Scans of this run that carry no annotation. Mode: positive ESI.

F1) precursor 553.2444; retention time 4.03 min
367.2160 ... 1; 423.2211 ... 1; 465.2282 ... 3; 466.2989 ... 1; 481.3248 ... 2; 485.2136 ... 2; 490.5478 ... 1; 492.2799 ... 2; 493.1973 ... 6; 495.1513 ... 100; 505.7782 ... 1; 509.2511 ... 1; 517.2416 ... 3; 521.2915 ... 3; 534.3186 ... 2; 535.2682 ... 10; 536.3058 ... 2; 544.7609 ... 4

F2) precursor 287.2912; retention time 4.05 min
104.1113 ... 9; 128.0595 ... 13; 147.0896 ... 100; 159.1902 ... 4; 269.2558 ... 5

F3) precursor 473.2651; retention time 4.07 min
315.2847 ... 4; 330.9465 ... 5; 371.3796 ... 9; 372.2723 ... 12; 373.3412 ... 5; 374.8423 ... 3; 409.1128 ... 3; 413.2401 ... 4; 415.1561 ... 4; 425.3542 ... 37; 426.2485 ... 3; 427.4124 ... 3; 455.2057 ... 15; 456.3257 ... 5; 461.8183 ... 4; 464.8916 ... 4; 467.3946 ... 100; 468.3436 ... 3

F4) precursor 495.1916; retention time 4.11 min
195.0240 ... 2; 313.0996 ... 2; 369.1732 ... 12; 439.0888 ... 100; 439.9983 ... 2

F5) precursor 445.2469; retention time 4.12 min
241.1750 ... 2; 315.2224 ... 2; 341.0559 ... 1; 347.1141 ... 1; 357.2350 ... 4; 369.2173 ... 1; 371.1840 ... 2; 385.1461 ... 5; 386.1725 ... 2; 387.1162 ... 1; 401.2642 ... 1; 403.1750 ... 1; 409.2719 ... 2; 410.3693 ... 1; 413.2231 ... 3; 427.3023 ... 41; 428.3271 ... 100; 429.1478 ... 18

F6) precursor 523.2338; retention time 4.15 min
253.0138 ... 2; 277.1186 ... 2; 399.2616 ... 2; 403.3742 ... 2; 409.2079 ... 3; 423.3367 ... 3; 425.1795 ... 2; 435.4181 ... 3; 449.2435 ... 6; 463.2578 ... 25; 465.1395 ... 100; 467.0742 ... 4; 477.2844 ... 2; 479.1852 ... 4; 484.9497 ... 2; 505.3033 ... 12; 506.2500 ... 15; 514.7368 ... 2

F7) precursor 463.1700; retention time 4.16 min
147.1172 ... 1; 177.0316 ... 1; 275.0087 ... 12; 351.0401 ... 21; 407.1030 ... 100; 463.1660 ... 29

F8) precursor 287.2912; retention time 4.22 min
104.1218 ... 8; 128.1031 ... 11; 147.0505 ... 76; 173.2233 ... 3; 177.1453 ... 4; 199.1816 ... 4; 201.1075 ... 5; 213.1911 ... 3; 227.1691 ... 7; 231.0323 ... 5; 241.1890 ... 7; 243.2004 ... 4; 245.1921 ... 5; 255.1420 ... 3; 259.1631 ... 13; 269.2029 ... 54; 270.1048 ... 5; 287.2879 ... 100

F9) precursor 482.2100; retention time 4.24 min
381.3139 ... 2; 419.4208 ... 1; 420.1349 ... 1; 421.3006 ... 2; 422.1962 ... 2; 423.1851 ... 4; 424.2439 ... 2; 425.2544 ... 3; 426.1902 ... 1; 434.4963 ... 2; 440.1678 ... 10; 446.3301 ... 1; 447.2392 ... 3; 450.3031 ... 2; 463.4025 ... 2; 464.2661 ... 11; 465.2054 ... 100; 473.0256 ... 4

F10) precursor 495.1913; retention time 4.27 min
195.0705 ... 2; 313.1131 ... 1; 369.1986 ... 12; 383.0687 ... 1; 439.1378 ... 100; 440.1639 ... 1; 495.1936 ... 14

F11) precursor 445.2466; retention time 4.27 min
199.2231 ... 11; 252.9447 ... 15; 295.0828 ... 11; 313.2167 ... 10; 340.9182 ... 12; 355.1793 ... 11; 357.3124 ... 12; 363.1584 ... 18; 385.0742 ... 18; 387.1912 ... 32; 401.3999 ... 12; 409.2810 ... 22; 417.4158 ... 10; 426.4579 ... 24; 427.3803 ... 100; 428.3967 ... 70; 429.1948 ... 89; 436.7219 ... 13

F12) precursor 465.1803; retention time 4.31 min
331.1330 ... 4; 377.1332 ... 3; 387.2043 ... 61; 387.8373 ... 1; 408.2213 ... 7; 409.1274 ... 56; 433.1691 ... 100

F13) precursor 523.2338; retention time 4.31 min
230.2721 ... 3; 237.0817 ... 2; 292.9377 ... 2; 356.3101 ... 2; 393.1462 ... 2; 409.3556 ... 2; 435.2448 ... 2; 460.7862 ... 2; 463.2633 ... 14; 465.1238 ... 100; 466.0542 ... 3; 467.1697 ... 4; 487.2473 ... 4; 488.3527 ... 2; 504.6106 ... 5; 505.4245 ... 3; 506.4236 ... 2; 516.7303 ... 2

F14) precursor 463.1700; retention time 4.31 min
147.1172 ... 1; 177.0314 ... 1; 275.0087 ... 11; 351.0401 ... 22; 407.1030 ... 100; 463.1659 ... 25

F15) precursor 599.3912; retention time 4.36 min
159.0886 ... 5; 166.1713 ... 4; 184.1634 ... 35; 202.1397 ... 4; 216.1172 ... 62; 242.2671 ... 3; 298.2304 ... 100; 302.2066 ... 26; 385.3094 ... 64; 416.2772 ... 27; 424.3918 ... 3; 459.3670 ... 6; 467.3822 ... 53; 499.3480 ... 40; 536.9771 ... 2; 538.3595 ... 2; 539.1877 ... 2; 581.3767 ... 3

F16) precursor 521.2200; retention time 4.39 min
132.1105 ... 13; 349.1830 ... 12; 362.7672 ... 13; 402.7439 ... 12; 421.0792 ... 23; 441.1902 ... 20; 444.3226 ... 25; 445.3618 ... 17; 461.2725 ... 28; 463.1964 ... 43; 477.1960 ... 18; 478.4763 ... 13; 485.2650 ... 15; 493.1793 ... 14; 503.1827 ... 100; 504.4894 ... 54; 515.5073 ... 48; 516.4038 ... 13

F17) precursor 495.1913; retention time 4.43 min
195.0438 ... 2; 313.1420 ... 1; 369.2113 ... 11; 383.1471 ... 1; 439.1412 ... 100; 440.2062 ... 1

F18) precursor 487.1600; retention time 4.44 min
427.1768 ... 18; 431.3203 ... 23; 440.0899 ... 100; 469.2567 ... 38; 476.4182 ... 21; 482.0838 ... 37

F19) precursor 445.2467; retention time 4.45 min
221.1898 ... 8; 222.9220 ... 8; 231.0920 ... 8; 253.2382 ... 7; 311.2268 ... 8; 313.1324 ... 10; 333.0369 ... 10; 337.2448 ... 11; 341.0796 ... 9; 385.1961 ... 30; 387.4376 ... 13; 399.2414 ... 7; 400.3799 ... 7; 409.1970 ... 23; 413.0282 ... 15; 427.1917 ... 100; 428.1944 ... 52; 429.0511 ... 81

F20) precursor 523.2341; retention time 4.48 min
123.1181 ... 1; 207.2276 ... 1; 333.2633 ... 3; 371.2269 ... 3; 385.3620 ... 1; 393.6532 ... 3; 407.7874 ... 1; 463.2634 ... 15; 465.1819 ... 100; 467.2394 ... 5; 481.1559 ... 1; 487.2143 ... 1; 491.3036 ... 3; 501.1904 ... 1; 505.3760 ... 2

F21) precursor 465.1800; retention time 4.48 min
331.1239 ... 4; 377.0797 ... 3; 387.1485 ... 62; 387.7802 ... 2; 408.1583 ... 5; 409.1092 ... 29; 433.1240 ... 100

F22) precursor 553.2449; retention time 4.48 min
129.9326 ... 5; 256.0093 ... 5; 334.1279 ... 6; 369.1858 ... 13; 439.1287 ... 38; 495.1919 ... 100

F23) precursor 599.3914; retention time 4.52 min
159.0598 ... 3; 166.1199 ... 4; 184.1532 ... 58; 202.2086 ... 2; 216.0643 ... 31; 242.1633 ... 2; 298.1779 ... 100; 299.0859 ... 2; 302.1794 ... 11; 385.2556 ... 19; 459.2652 ... 5; 467.3592 ... 17; 499.2657 ... 42; 500.3489 ... 3; 536.7928 ... 3; 539.2234 ... 2; 543.1576 ... 2; 581.3113 ... 2

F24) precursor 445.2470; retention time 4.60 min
180.0152 ... 8; 197.0651 ... 33; 269.0958 ... 35; 313.1917 ... 56; 333.1554 ... 21; 349.4048 ... 14; 355.0146 ... 9; 357.2748 ... 17; 358.3091 ... 14; 375.2250 ... 14; 387.3474 ... 25; 389.0176 ... 87; 399.3661 ... 15; 404.4263 ... 22; 413.2969 ... 24; 417.2711 ... 10; 427.2742 ... 100; 429.1245 ... 98

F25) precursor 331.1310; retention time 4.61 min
83.0585 ... 10; 174.9802 ... 70; 181.0303 ... 8; 226.9912 ... 9; 231.0138 ... 42; 243.0994 ... 1; 245.1162 ... 1; 271.3380 ... 2; 275.0159 ... 100; 301.1531 ... 3; 303.1268 ... 1; 313.1344 ... 7

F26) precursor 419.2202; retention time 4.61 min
189.0315 ... 23; 191.0900 ... 1; 192.0960 ... 1; 245.0942 ... 100; 301.1569 ... 19; 419.2188 ... 2

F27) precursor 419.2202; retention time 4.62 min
209.1111 ... 4; 245.0747 ... 35; 301.1066 ... 100; 363.0937 ... 11; 388.1772 ... 1; 401.2018 ... 5; 410.7818 ... 2

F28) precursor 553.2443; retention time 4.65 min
253.0818 ... 2; 409.2267 ... 3; 427.2122 ... 3; 435.2433 ... 3; 437.3144 ... 3; 474.8503 ... 2; 482.2240 ... 4; 491.2642 ... 3; 493.1265 ... 5; 495.1813 ... 100; 497.1028 ... 3; 500.0776 ... 3; 505.9262 ... 2; 509.0781 ... 2; 534.6889 ... 6; 535.3551 ... 6; 536.0530 ... 3; 544.8624 ... 21

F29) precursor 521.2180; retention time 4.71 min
303.1668 ... 18; 421.0606 ... 11; 422.9301 ... 15; 428.8120 ... 15; 433.0643 ... 12; 444.2791 ... 29; 447.3501 ... 16; 461.1619 ... 76; 462.1116 ... 14; 463.2953 ... 37; 464.1505 ... 16; 465.1313 ... 19; 485.3110 ... 19; 489.4234 ... 17; 503.3295 ... 100; 504.2578 ... 39; 512.9258 ... 22; 515.5037 ... 49

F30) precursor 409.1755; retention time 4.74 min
193.2462 ... 6; 223.1904 ... 7; 279.2024 ... 8; 283.2234 ... 7; 295.3000 ... 14; 307.2141 ... 9; 321.2842 ... 9; 331.1964 ... 7; 349.1741 ... 38; 350.1420 ... 7; 351.1645 ... 22; 363.3141 ... 14; 366.0690 ... 7; 373.3064 ... 20; 377.2074 ... 17; 390.1372 ... 11; 391.2392 ... 100; 392.2517 ... 15

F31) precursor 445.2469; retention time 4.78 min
221.0313 ... 8; 313.2472 ... 8; 333.1051 ... 31; 347.0836 ... 9; 357.2806 ... 10; 382.3486 ... 10; 385.2593 ... 24; 386.2297 ... 10; 387.2803 ... 25; 389.2080 ... 29; 399.3058 ... 8; 401.3253 ... 11; 409.2582 ... 18; 413.2916 ... 7; 417.4762 ... 9; 427.2514 ... 76; 428.2065 ... 26; 429.1052 ... 100

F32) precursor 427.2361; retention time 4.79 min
185.0863 ... 40; 203.0359 ... 12; 269.1934 ... 27; 295.1804 ... 12; 297.1557 ... 20; 309.2706 ... 11; 315.1456 ... 54; 334.0237 ... 35; 334.7946 ... 14; 339.1062 ... 14; 353.1461 ... 16; 367.2108 ... 36; 369.1601 ... 22; 381.3591 ... 14; 391.1555 ... 33; 409.1028 ... 100; 410.1460 ... 59; 418.6835 ... 11

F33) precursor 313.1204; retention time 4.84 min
83.0524 ... 63; 138.1472 ... 2; 174.9944 ... 29; 181.2310 ... 2; 225.2595 ... 1; 227.0594 ... 8; 231.0901 ... 4; 239.1650 ... 3; 253.0588 ... 3; 255.1284 ... 2; 257.0229 ... 100; 267.1568 ... 4; 271.2126 ... 3; 277.2021 ... 2; 281.2314 ... 2; 283.1712 ... 3; 294.2728 ... 2; 295.1770 ... 15

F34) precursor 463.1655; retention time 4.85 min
179.0484 ... 4; 275.0157 ... 6; 351.0598 ... 4; 370.8818 ... 2; 383.1425 ... 2; 389.2212 ... 2; 403.1039 ... 4; 405.1735 ... 2; 405.9971 ... 3; 407.1167 ... 100; 408.0214 ... 2; 417.2718 ... 2; 419.2711 ... 2; 427.1902 ... 5; 445.1724 ... 19; 446.2446 ... 7; 454.8419 ... 32; 457.1699 ... 4

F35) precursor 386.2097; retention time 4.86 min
192.2014 ... 3; 198.0784 ... 3; 289.8413 ... 3; 305.2103 ... 5; 312.1073 ... 5; 323.2675 ... 3; 326.1591 ... 3; 327.1739 ... 3; 328.1654 ... 8; 329.1565 ... 3; 340.1862 ... 3; 345.3248 ... 4; 350.1167 ... 4; 351.2469 ... 12; 355.4325 ... 3; 367.3286 ... 3; 368.2411 ... 18; 369.2033 ... 100

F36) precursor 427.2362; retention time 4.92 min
185.0687 ... 57; 203.0828 ... 18; 209.1361 ... 18; 219.1240 ... 23; 269.2072 ... 65; 297.1138 ... 27; 313.3319 ... 16; 315.2142 ... 91; 334.0023 ... 79; 334.7739 ... 13; 339.1205 ... 18; 367.2395 ... 47; 369.2439 ... 35; 391.1265 ... 22; 392.3172 ... 14; 395.3337 ... 17; 409.0936 ... 100; 410.1808 ... 77

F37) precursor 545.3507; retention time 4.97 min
371.1840 ... 10; 444.2981 ... 9; 472.8778 ... 12; 474.9124 ... 14; 478.4418 ... 67; 482.3483 ... 19; 485.0904 ... 68; 486.2230 ... 9; 487.1611 ... 22; 488.1474 ... 100; 489.1752 ... 26; 495.1819 ... 26; 501.1251 ... 12; 509.3784 ... 12; 510.2940 ... 9; 513.2876 ... 16; 527.2385 ... 65; 528.2895 ... 35

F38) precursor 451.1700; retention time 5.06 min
117.0102 ... 3; 135.0209 ... 3; 147.0210 ... 2; 165.0316 ... 15; 175.0159 ... 6; 231.0788 ... 7; 260.9931 ... 3; 275.0691 ... 4; 313.1211 ... 5; 321.0298 ... 7; 331.1315 ... 100; 339.0403 ... 13; 369.1840 ... 8; 377.0928 ... 44; 387.1945 ... 57; 395.1028 ... 90; 433.1552 ... 53; 451.1647 ... 42

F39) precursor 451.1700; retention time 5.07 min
331.0972 ... 5; 338.9970 ... 2; 377.0580 ... 2; 387.1552 ... 60; 387.8533 ... 2; 390.9677 ... 1; 393.1428 ... 3; 394.0888 ... 9; 395.0743 ... 100; 395.7766 ... 3; 410.1173 ... 1; 433.0871 ... 53; 433.7843 ... 1

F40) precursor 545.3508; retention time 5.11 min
386.3075 ... 17; 415.1354 ... 17; 425.2609 ... 19; 444.6821 ... 32; 446.1226 ... 17; 448.4567 ... 19; 463.3886 ... 23; 478.3669 ... 47; 479.0382 ... 30; 485.3235 ... 52; 487.2528 ... 38; 489.2311 ... 100; 495.4320 ... 16; 501.2032 ... 21; 502.7446 ... 20; 527.3790 ... 66; 528.2327 ... 28; 539.4995 ... 17

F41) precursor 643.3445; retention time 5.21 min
216.0784 ... 45; 274.0692 ... 65; 283.0158 ... 8; 298.1527 ... 5; 331.2339 ... 4; 356.1078 ... 6; 371.1752 ... 100; 389.1664 ... 3; 429.2155 ... 70; 453.3250 ... 6; 455.2620 ... 3; 474.3057 ... 13; 511.2477 ... 3; 583.2579 ... 6; 584.2654 ... 6; 585.2582 ... 8; 596.4778 ... 12; 625.3260 ... 12

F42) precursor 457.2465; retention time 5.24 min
98.0964 ... 3; 128.9889 ... 2; 141.0389 ... 2; 156.1385 ... 44; 157.1418 ... 6; 177.0327 ... 3; 186.8201 ... 2; 189.0327 ... 4; 199.1346 ... 2; 213.0082 ... 100; 226.8229 ... 2; 227.0734 ... 2; 236.9648 ... 2; 250.9865 ... 3; 325.1615 ... 4; 331.0866 ... 4; 384.4569 ... 2; 401.0324 ... 6

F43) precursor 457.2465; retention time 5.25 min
156.1990 ... 79; 212.9633 ... 86; 250.9645 ... 11; 253.2336 ... 11; 325.2126 ... 18; 369.2926 ... 13; 390.2614 ... 38; 397.2320 ... 31; 398.3950 ... 26; 399.2854 ... 30; 401.0315 ... 59; 411.2963 ... 19; 413.2568 ... 24; 422.4106 ... 11; 425.2892 ... 21; 438.1818 ... 15; 439.2450 ... 100; 440.3756 ... 15

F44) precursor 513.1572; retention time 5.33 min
177.0316 ... 5; 189.0315 ... 4; 213.0084 ... 100; 245.0944 ... 6; 259.1096 ... 1; 331.0865 ... 1; 401.0326 ... 13; 457.0955 ... 69; 513.1582 ... 10

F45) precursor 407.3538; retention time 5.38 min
133.0863 ... 2; 174.1076 ... 2; 201.0966 ... 7; 202.1028 ... 23; 203.1089 ... 3; 206.1338 ... 3; 216.0962 ... 2; 219.1055 ... 1; 233.1230 ... 2; 234.1291 ... 35; 235.1351 ... 13; 266.1555 ... 6; 267.1617 ... 71; 268.1647 ... 2; 295.0317 ... 1; 351.0950 ... 4; 407.3541 ... 100

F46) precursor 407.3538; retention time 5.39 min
133.0435 ... 17; 177.1190 ... 7; 233.9957 ... 11; 235.1539 ... 7; 239.1610 ... 29; 257.2260 ... 14; 267.1766 ... 66; 268.2621 ... 5; 301.2849 ... 10; 319.2983 ... 6; 347.3503 ... 9; 349.2437 ... 6; 351.1012 ... 100; 363.3275 ... 5; 371.3619 ... 7; 375.2962 ... 6; 389.2589 ... 39; 398.7697 ... 25

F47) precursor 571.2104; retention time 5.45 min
356.8766 ... 12; 371.2683 ... 15; 383.1938 ... 8; 441.2596 ... 8; 451.3328 ... 14; 497.3543 ... 31; 503.0667 ... 10; 509.4865 ... 9; 511.3148 ... 17; 513.2875 ... 26; 514.4302 ... 10; 515.3270 ... 16; 527.5182 ... 10; 535.2283 ... 12; 543.3371 ... 9; 552.7311 ... 22; 553.3890 ... 100; 554.3893 ... 57

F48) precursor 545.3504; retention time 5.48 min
274.3205 ... 21; 386.2601 ... 19; 419.3159 ... 28; 444.8840 ... 86; 459.3330 ... 25; 468.4666 ... 19; 471.3809 ... 53; 478.4093 ... 24; 485.3808 ... 23; 487.0035 ... 38; 489.3131 ... 23; 501.2019 ... 24; 503.1541 ... 18; 509.3401 ... 23; 527.3105 ... 100; 528.3287 ... 19; 529.2932 ... 19; 537.0002 ... 26

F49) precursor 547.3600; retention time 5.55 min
177.1358 ... 4; 267.1819 ... 5; 371.2694 ... 6; 417.2895 ... 7; 447.0901 ... 15; 459.3216 ... 8; 474.8640 ... 9; 485.4892 ... 5; 487.2491 ... 80; 488.2958 ... 16; 489.1318 ... 16; 503.2682 ... 6; 512.3062 ... 5; 515.3128 ... 15; 529.2375 ... 97; 530.3334 ... 100; 538.4516 ... 72; 541.1916 ... 9

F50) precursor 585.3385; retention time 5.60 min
159.0607 ... 5; 216.1170 ... 71; 242.1309 ... 2; 255.1982 ... 2; 298.1504 ... 9; 324.2807 ... 2; 331.1793 ... 4; 371.2514 ... 100; 385.2035 ... 9; 397.2404 ... 3; 416.2096 ... 3; 453.3318 ... 5; 525.2588 ... 22; 526.2683 ... 6; 535.7488 ... 3; 538.3624 ... 10; 543.2303 ... 4; 567.4135 ... 3

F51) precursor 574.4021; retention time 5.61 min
221.2719 ... 9; 378.8137 ... 11; 381.3776 ... 9; 396.1224 ... 8; 439.9118 ... 8; 480.8944 ... 11; 488.4736 ... 16; 497.4785 ... 8; 514.3411 ... 13; 515.2969 ... 8; 516.3337 ... 7; 520.4773 ... 75; 524.6821 ... 100; 539.3338 ... 14; 556.4236 ... 36; 557.4206 ... 45; 564.7283 ... 8; 565.7366 ... 20

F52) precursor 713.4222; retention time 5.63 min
159.0316 ... 3; 166.1131 ... 3; 202.1198 ... 1; 216.1000 ... 65; 242.1085 ... 2; 255.1465 ... 1; 298.1825 ... 78; 367.2831 ... 2; 416.2135 ... 10; 459.3865 ... 3; 499.3301 ... 100; 525.3741 ... 2; 538.3600 ... 4; 581.3953 ... 35; 655.4077 ... 1; 657.2779 ... 4; 669.4501 ... 1; 695.4899 ... 2

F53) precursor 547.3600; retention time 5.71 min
237.2288 ... 2; 353.0326 ... 2; 371.1438 ... 1; 431.2640 ... 2; 471.3745 ... 2; 475.1779 ... 6; 475.8936 ... 2; 487.2316 ... 21; 488.3178 ... 6; 489.2529 ... 2; 498.1254 ... 2; 503.0993 ... 2; 511.2832 ... 2; 512.5125 ... 2; 529.3227 ... 23; 530.3648 ... 25; 538.1921 ... 100; 538.8740 ... 24

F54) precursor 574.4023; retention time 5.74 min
352.2031 ... 8; 378.8103 ... 10; 381.3175 ... 6; 395.7902 ... 10; 401.0033 ... 10; 422.6815 ... 7; 456.1082 ... 6; 497.4103 ... 6; 502.7941 ... 12; 516.4302 ... 10; 520.4900 ... 73; 524.8362 ... 100; 539.2544 ... 11; 543.9326 ... 6; 548.3738 ... 14; 556.4302 ... 98; 557.3834 ... 45; 566.1593 ... 17

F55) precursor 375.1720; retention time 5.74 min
263.0476 ... 47; 319.1103 ... 100; 375.1734 ... 59

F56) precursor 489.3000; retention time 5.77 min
197.7708 ... 2; 220.2480 ... 2; 263.0379 ... 3; 320.1132 ... 15; 321.1163 ... 11; 375.1771 ... 5; 376.1762 ... 62; 377.1786 ... 100; 388.3134 ... 2; 432.2374 ... 4; 433.2420 ... 18; 438.2534 ... 2; 459.0659 ... 2; 465.0820 ... 2

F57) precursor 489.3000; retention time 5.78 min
375.3231 ... 2; 376.1649 ... 7; 377.1772 ... 10; 431.2930 ... 7; 432.2636 ... 50; 433.1924 ... 100; 434.0020 ... 1; 471.2491 ... 1

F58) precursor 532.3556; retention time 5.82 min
321.2251 ... 1; 375.1313 ... 1; 403.2421 ... 3; 431.1856 ... 21; 487.2441 ... 99; 514.3459 ... 3; 515.3123 ... 100; 515.9333 ... 3

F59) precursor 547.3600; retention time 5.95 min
177.0918 ... 5; 417.3978 ... 6; 432.3415 ... 6; 459.2917 ... 5; 475.0936 ... 16; 487.2161 ... 50; 488.2873 ... 20; 489.2423 ... 7; 491.1511 ... 7; 503.3976 ... 9; 511.5812 ... 7; 515.4232 ... 5; 528.5436 ... 11; 529.3636 ... 74; 530.3630 ... 73; 538.2119 ... 100; 538.9245 ... 37; 541.2313 ... 11

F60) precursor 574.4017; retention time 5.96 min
466.3152 ... 3; 467.0339 ... 3; 468.0392 ... 2; 481.0667 ... 100; 481.7676 ... 21; 482.4612 ... 3; 487.2397 ... 6; 488.3719 ... 7; 497.4261 ... 4; 507.4245 ... 4; 514.2973 ... 2; 516.3640 ... 2; 519.0189 ... 2; 539.1818 ... 5; 548.4506 ... 2; 556.3848 ... 7; 557.3698 ... 8; 565.3652 ... 6

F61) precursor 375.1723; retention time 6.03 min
263.0474 ... 70; 319.1100 ... 100; 375.1732 ... 38

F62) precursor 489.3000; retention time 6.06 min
121.0647 ... 11; 133.0863 ... 39; 165.0913 ... 19; 166.0943 ... 12; 177.1128 ... 10; 209.1170 ... 12; 233.1911 ... 10; 234.1936 ... 14; 277.2168 ... 17; 278.2204 ... 24; 320.1126 ... 11; 321.1145 ... 13; 359.2067 ... 14; 360.2111 ... 26; 375.1630 ... 15; 376.1762 ... 68; 377.1796 ... 100; 433.2413 ... 22

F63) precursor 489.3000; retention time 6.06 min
375.3515 ... 1; 376.2109 ... 6; 377.2030 ... 9; 432.3065 ... 31; 433.2570 ... 100; 434.0750 ... 1; 471.3256 ... 33; 472.3616 ... 58

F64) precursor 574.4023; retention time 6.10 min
466.1259 ... 1; 466.8286 ... 2; 467.4550 ... 2; 472.7291 ... 6; 481.1338 ... 100; 481.9520 ... 30; 501.5133 ... 2; 507.4823 ... 11; 508.1561 ... 3; 519.3079 ... 1; 539.2004 ... 2; 556.3870 ... 3; 557.3067 ... 3; 565.2607 ... 7

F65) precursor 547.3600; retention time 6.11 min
121.0647 ... 28; 133.0861 ... 100; 143.0749 ... 25; 173.8719 ... 25; 181.0822 ... 28; 183.0371 ... 26; 186.8505 ... 25; 237.2350 ... 24; 238.1034 ... 24; 361.9214 ... 26; 375.1532 ... 64; 388.6907 ... 26; 395.2267 ... 27; 473.5695 ... 24; 484.2713 ... 27; 529.1436 ... 26

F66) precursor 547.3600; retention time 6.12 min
371.2514 ... 5; 417.2626 ... 7; 445.2062 ... 9; 458.9064 ... 13; 479.2285 ... 5; 480.1521 ... 6; 481.3109 ... 39; 485.2361 ... 7; 487.3002 ... 48; 488.4277 ... 16; 489.3369 ... 20; 503.2760 ... 5; 512.3004 ... 5; 529.2289 ... 59; 530.3960 ... 100; 533.3798 ... 18; 538.6990 ... 20; 541.1273 ... 5

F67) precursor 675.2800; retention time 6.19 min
200.9892 ... 2; 333.0840 ... 6; 387.1498 ... 1; 388.1534 ... 2; 389.1468 ... 13; 506.0995 ... 2; 507.0928 ... 11; 561.1584 ... 2; 562.1613 ... 10; 563.1559 ... 80; 617.2217 ... 1; 618.2242 ... 12; 619.2187 ... 100; 675.2826 ... 36

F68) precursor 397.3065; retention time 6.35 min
209.1475 ... 13; 219.2221 ... 7; 251.1427 ... 7; 267.2081 ... 18; 271.0888 ... 24; 309.2703 ... 16; 323.2440 ... 9; 335.1911 ... 9; 337.2780 ... 58; 339.2008 ... 20; 341.2424 ... 8; 351.3414 ... 16; 353.3800 ... 8; 355.3300 ... 12; 361.3156 ... 34; 379.3320 ... 100; 380.3083 ... 18; 388.9574 ... 8

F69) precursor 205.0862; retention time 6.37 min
90.8708 ... 8; 101.0925 ... 8; 135.0786 ... 10; 135.1173 ... 10; 149.1331 ... 13; 159.1176 ... 16; 163.1117 ... 21; 187.0773 ... 9; 188.1145 ... 9; 205.0881 ... 100

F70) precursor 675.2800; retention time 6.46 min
200.9896 ... 2; 333.0840 ... 7; 351.0956 ... 1; 387.1507 ... 1; 388.1530 ... 3; 389.1470 ... 14; 506.1000 ... 2; 507.0927 ... 12; 561.1581 ... 3; 562.1617 ... 13; 563.1562 ... 80; 617.2209 ... 1; 618.2245 ... 13; 619.2188 ... 100; 675.2827 ... 35

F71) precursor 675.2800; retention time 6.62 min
198.9928 ... 2; 200.9895 ... 6; 331.0869 ... 3; 332.0904 ... 3; 333.0840 ... 14; 387.1499 ... 2; 388.1535 ... 3; 389.1468 ... 18; 451.0294 ... 1; 505.0949 ... 1; 506.0992 ... 4; 507.0927 ... 21; 561.1582 ... 4; 562.1614 ... 17; 563.1559 ... 100; 618.2236 ... 10; 619.2186 ... 72; 675.2825 ... 13

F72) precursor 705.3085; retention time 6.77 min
119.0262 ... 2; 175.0159 ... 4; 189.0317 ... 9; 227.0475 ... 8; 231.0788 ... 4; 241.0633 ... 6; 245.0945 ... 25; 263.0240 ... 2; 277.0392 ... 2; 293.0349 ... 13; 301.1570 ... 3; 333.1017 ... 1; 349.0975 ... 100; 363.1133 ... 5; 405.1604 ... 11; 419.1761 ... 57; 649.2472 ... 4; 705.3103 ... 4

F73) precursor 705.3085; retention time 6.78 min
189.0235 ... 2; 227.0064 ... 1; 241.0968 ... 1; 245.0724 ... 4; 292.9890 ... 4; 301.1003 ... 2; 349.0629 ... 64; 363.0963 ... 2; 405.1478 ... 35; 419.1197 ... 74; 419.8073 ... 2; 593.1390 ... 2; 598.1353 ... 3; 645.3942 ... 1; 647.3792 ... 1; 649.2167 ... 100; 687.4396 ... 5; 688.5506 ... 1

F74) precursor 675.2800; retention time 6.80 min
198.9926 ... 2; 200.9895 ... 5; 331.0866 ... 2; 332.0900 ... 2; 333.0838 ... 14; 387.1503 ... 3; 388.1532 ... 3; 389.1469 ... 17; 451.0298 ... 1; 505.0938 ... 2; 506.0995 ... 3; 507.0929 ... 20; 561.1587 ... 4; 562.1616 ... 16; 563.1561 ... 100; 618.2241 ... 10; 619.2187 ... 68; 675.2822 ... 14

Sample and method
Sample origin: Homo sapiens
Instrument: LTQ Velos ETD
Material: cerebrospinal fluid
Clinical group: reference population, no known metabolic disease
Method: LC-MS/MS lipidomics, positive mode
Title: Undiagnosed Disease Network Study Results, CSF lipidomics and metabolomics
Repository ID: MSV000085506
